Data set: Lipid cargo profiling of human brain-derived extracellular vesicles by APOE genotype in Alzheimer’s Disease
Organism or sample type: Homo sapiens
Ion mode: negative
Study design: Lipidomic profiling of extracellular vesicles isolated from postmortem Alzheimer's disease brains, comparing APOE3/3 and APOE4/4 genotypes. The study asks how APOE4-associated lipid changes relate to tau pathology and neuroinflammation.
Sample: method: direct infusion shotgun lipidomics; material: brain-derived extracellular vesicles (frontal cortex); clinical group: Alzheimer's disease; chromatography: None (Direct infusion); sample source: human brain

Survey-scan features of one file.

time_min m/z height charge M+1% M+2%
2.23 732.485 4.8e4 - - -
2.23 648.390 4.7e4 - - -
2.24 664.349 4.3e4 - - -
2.25 602.178 4.7e4 - - -
2.25 733.492 4.3e4 - - -
2.27 559.143 4.5e4 - - -
2.28 973.841 6.1e4 - - -
2.28 912.526 4.8e4 - - -
2.28 836.398 4.4e4 - - -
2.29 810.494 5.1e4 - - -
2.29 910.941 4.3e4 - - -
2.30 818.520 4.4e4 - - -
2.31 565.521 8.1e4 - - -
2.31 859.523 6.5e4 - - -
2.31 868.609 4.9e4 - - -
2.31 595.389 4.8e4 - - -
2.31 678.364 4.7e4 - - -
2.31 839.601 4.4e4 - - -
2.32 827.494 6.4e4 - - -
2.32 772.523 5.0e4 - - -
2.32 734.500 4.8e4 - - -
2.35 728.514 6.7e4 - - -
2.35 915.645 5.4e4 - - -
2.35 947.516 5.3e4 - - -
2.35 567.537 5.2e4 - - -
2.35 580.364 4.8e4 - - -
2.35 743.489 4.4e4 - - -
2.35 820.515 1.7e5 - - -
2.35 826.562 9.5e4 - - -
2.35 860.567 6.3e4 - - -
2.35 892.933 6.1e4 - - -
2.35 699.982 6.1e4 - - -
2.35 896.495 6.0e4 - - -
2.35 740.985 5.7e4 - - -
2.35 874.511 5.6e4 - - -
2.35 801.514 5.6e4 - - -
2.35 698.288 5.5e4 - - -
2.35 904.951 5.3e4 - - -
2.35 622.337 5.0e4 - - -
2.35 915.527 4.9e4 - - -
2.35 922.659 4.8e4 - - -
2.35 653.494 4.7e4 - - -
2.35 889.574 4.5e4 - - -
2.35 912.569 4.4e4 - - -
2.35 838.526 4.4e4 - - -
2.35 709.443 4.3e4 - - -
2.35 865.657 4.2e4 - - -
2.38 770.955 4.9e4 - - -
2.40 768.959 4.3e4 - - -
2.42 794.571 4.3e4 - - -
2.43 700.487 5.4e4 - - -
2.43 966.567 4.7e4 - - -
2.44 668.965 4.7e4 - - -
2.44 836.946 4.4e4 - - -
2.45 808.529 4.8e4 - - -
2.45 701.495 4.5e4 - - -
2.47 859.665 6.1e4 - - -
2.47 765.529 4.2e4 - - -
2.47 943.806 4.1e4 - - -
2.50 734.500 4.3e4 - - -
2.52 826.562 7.8e4 - - -
2.52 863.641 4.6e4 - - -
2.53 774.546 6.5e4 - - -
2.54 828.542 6.9e4 - - -
2.54 851.530 6.7e4 - - -
2.54 794.571 5.7e4 - - -
2.54 799.534 5.4e4 - - -
2.54 692.380 5.2e4 - - -
2.54 751.511 4.9e4 - - -
2.54 688.268 4.7e4 - - -
2.54 580.364 4.6e4 - - -
2.54 659.541 4.4e4 - - -
2.55 836.398 6.0e4 - - -
2.55 722.515 5.7e4 - - -
2.55 741.507 5.3e4 1 59 -
2.55 797.519 4.8e4 - - -
2.56 700.487 6.3e4 1 71 -
2.56 842.520 4.6e4 1 78 -
2.56 743.489 4.4e4 - - -
2.56 749.496 5.2e4 - - -
2.57 845.569 5.2e4 - - -
2.59 950.535 4.6e4 - - -
2.59 848.655 4.5e4 - - -
2.60 794.604 6.3e4 - - -
2.60 808.529 5.7e4 - - -
2.60 988.846 4.3e4 - - -
2.63 736.508 4.9e4 - - -
2.63 778.518 4.4e4 - - -
2.63 869.540 4.5e4 - - -
2.66 656.512 4.8e4 - - -
2.67 774.546 7.3e4 - - -
2.67 806.550 7.0e4 - - -
2.68 791.544 1.0e5 - - -
2.68 846.661 5.3e4 - - -
2.68 865.657 5.0e4 - - -
2.68 701.496 4.8e4 - - -
2.68 835.629 4.5e4 - - -
2.68 659.540 4.4e4 - - -
2.69 976.933 5.2e4 - - -
2.69 603.478 4.7e4 - - -
2.69 583.289 4.7e4 - - -
2.70 768.959 6.4e4 - - -
2.70 608.322 4.5e4 - - -
2.72 776.559 8.3e4 - - -
2.72 565.522 5.0e4 - - -
2.72 942.930 4.3e4 - - -
2.74 863.641 5.3e4 - - -
2.74 821.633 4.4e4 - - -
2.75 826.560 7.5e4 - - -
2.75 733.260 5.4e4 - - -
2.75 678.437 5.2e4 - - -
2.75 729.228 5.1e4 - - -
2.75 637.357 4.8e4 - - -
2.75 883.519 4.5e4 - - -
2.75 703.521 4.5e4 - - -
2.75 741.507 4.5e4 - - -
2.76 854.557 4.3e4 - - -
2.76 653.494 4.5e4 - - -
2.76 728.515 4.4e4 - - -
2.76 710.975 4.3e4 - - -
2.77 783.539 4.2e4 - - -
2.78 734.500 4.3e4 - - -
2.79 567.537 6.6e4 - - -
2.79 828.542 5.5e4 - - -
2.79 874.584 5.5e4 - - -
2.79 915.645 5.0e4 - - -
2.79 874.512 4.7e4 - - -
2.79 678.400 4.4e4 - - -
2.80 701.496 5.1e4 - - -
2.83 842.520 4.4e4 - - -
2.83 838.526 4.3e4 - - -
2.83 728.527 5.3e4 - - -
2.84 795.520 6.2e4 - - -
2.84 868.610 4.3e4 - - -
2.85 751.006 6.1e4 - - -
2.91 701.998 5.1e4 - - -
2.91 728.514 4.8e4 - - -
2.91 588.332 4.2e4 - - -
2.94 799.534 5.1e4 - - -
2.94 825.581 4.7e4 - - -
2.94 914.506 4.6e4 - - -
2.94 698.974 4.4e4 - - -
2.96 826.562 7.4e4 - - -
2.96 567.537 5.6e4 - - -
2.96 852.541 4.5e4 - - -
2.96 896.495 4.4e4 - - -
2.97 797.568 4.6e4 - - -
2.97 797.519 4.9e4 - - -
2.98 606.380 4.4e4 - - -
3.02 568.971 5.2e4 - - -
3.04 780.535 5.0e4 - - -
3.05 776.560 6.7e4 - - -
3.08 875.660 4.8e4 - - -
3.08 950.535 4.7e4 - - -
3.08 751.511 4.4e4 - - -
3.09 728.527 6.5e4 - - -
3.09 835.628 5.8e4 - - -
3.09 889.674 5.7e4 - - -
3.09 859.665 5.7e4 - - -
3.09 806.573 5.4e4 - - -
3.09 825.581 5.4e4 - - -
3.09 881.502 5.2e4 - - -
3.09 915.646 4.3e4 - - -
3.09 845.614 4.3e4 - - -
3.09 788.584 4.2e4 - - -
3.10 717.529 5.2e4 - - -
3.12 749.496 6.1e4 - - -
3.13 688.268 4.5e4 - - -
3.14 860.567 5.1e4 - - -
3.14 604.517 4.9e4 - - -
3.14 788.509 4.6e4 - - -
3.14 947.517 4.6e4 - - -
3.14 809.534 4.2e4 - - -
3.15 874.585 4.3e4 - - -
3.16 846.662 4.8e4 - - -
3.18 583.289 4.3e4 - - -
3.20 718.962 4.2e4 - - -
3.23 701.495 5.7e4 - - -
3.23 604.518 4.4e4 - - -
3.24 751.005 5.3e4 - - -
3.24 736.507 4.6e4 - - -
3.24 848.655 4.3e4 - - -
3.26 634.374 4.5e4 - - -
3.28 850.562 8.0e4 - - -
3.28 711.309 7.3e4 - - -
3.28 813.586 4.2e4 - - -
3.29 778.519 5.1e4 - - -
3.29 797.535 4.8e4 - - -
3.33 888.567 1.2e5 - - -
3.33 826.563 7.1e4 - - -
3.33 678.401 4.6e4 - - -
3.37 804.957 4.2e4 - - -
3.39 826.562 5.9e4 - - -
3.39 794.571 5.6e4 - - -
3.39 797.535 4.2e4 - - -
3.43 797.519 4.4e4 - - -
3.45 657.581 4.8e4 - - -
3.45 710.473 4.5e4 - - -
3.47 806.550 7.9e4 - - -
3.47 826.562 7.8e4 1 56 -
3.47 798.554 5.5e4 - - -
3.47 846.661 5.4e4 - - -
3.47 863.641 4.7e4 - - -
3.47 756.558 4.6e4 - - -
3.47 835.628 4.6e4 - - -
3.47 813.586 4.5e4 1 63 -
3.48 699.982 5.4e4 1 60 -
3.48 701.496 5.0e4 - - -
3.49 830.556 5.1e4 - - -
3.49 764.560 4.2e4 - - -
3.50 736.406 4.4e4 - - -
3.51 749.495 4.3e4 2 114 -
3.52 889.674 4.5e4 - - -
3.53 668.965 5.5e4 - - -
3.55 751.511 4.3e4 - - -
3.55 874.584 4.2e4 - - -
3.55 776.963 4.1e4 - - -
3.58 867.524 4.6e4 - - -
3.58 710.473 4.4e4 - - -
3.58 971.946 5.7e4 - - -
3.58 797.568 5.7e4 1 48 -
3.58 728.515 4.8e4 - - -
3.58 875.660 4.5e4 - - -
3.58 813.586 4.3e4 - - -
3.58 620.358 4.3e4 - - -
3.58 821.633 4.2e4 - - -
3.61 818.956 5.5e4 - - -
3.61 834.952 4.8e4 - - -
3.61 918.950 4.7e4 - - -
3.61 692.945 4.6e4 - - -
3.61 850.643 4.3e4 - - -
3.63 688.268 4.3e4 - - -
3.68 851.530 5.2e4 - - -
3.73 664.385 4.2e4 - - -
3.74 692.945 4.4e4 - - -
3.75 749.998 5.7e4 - - -
3.75 981.558 4.5e4 - - -
3.75 842.936 4.3e4 - - -
3.76 654.364 4.3e4 - - -
3.80 718.962 7.3e4 - - -
3.80 834.952 5.5e4 - - -
3.80 818.956 5.4e4 - - -
3.80 602.973 5.1e4 - - -
3.83 805.524 4.7e4 - - -
3.84 699.982 4.5e4 2 96 -
3.87 653.493 4.7e4 - - -
3.89 565.521 5.1e4 - - -
3.89 751.511 4.4e4 - - -
3.89 936.844 4.3e4 - - -
3.89 797.519 4.2e4 - - -
3.90 914.507 5.1e4 - - -
3.90 735.481 4.7e4 - - -
3.90 620.358 4.6e4 - - -
3.90 801.514 4.2e4 - - -
3.92 750.505 4.3e4 2 123 -
3.97 710.473 5.5e4 - - -
3.98 700.486 5.3e4 - - -
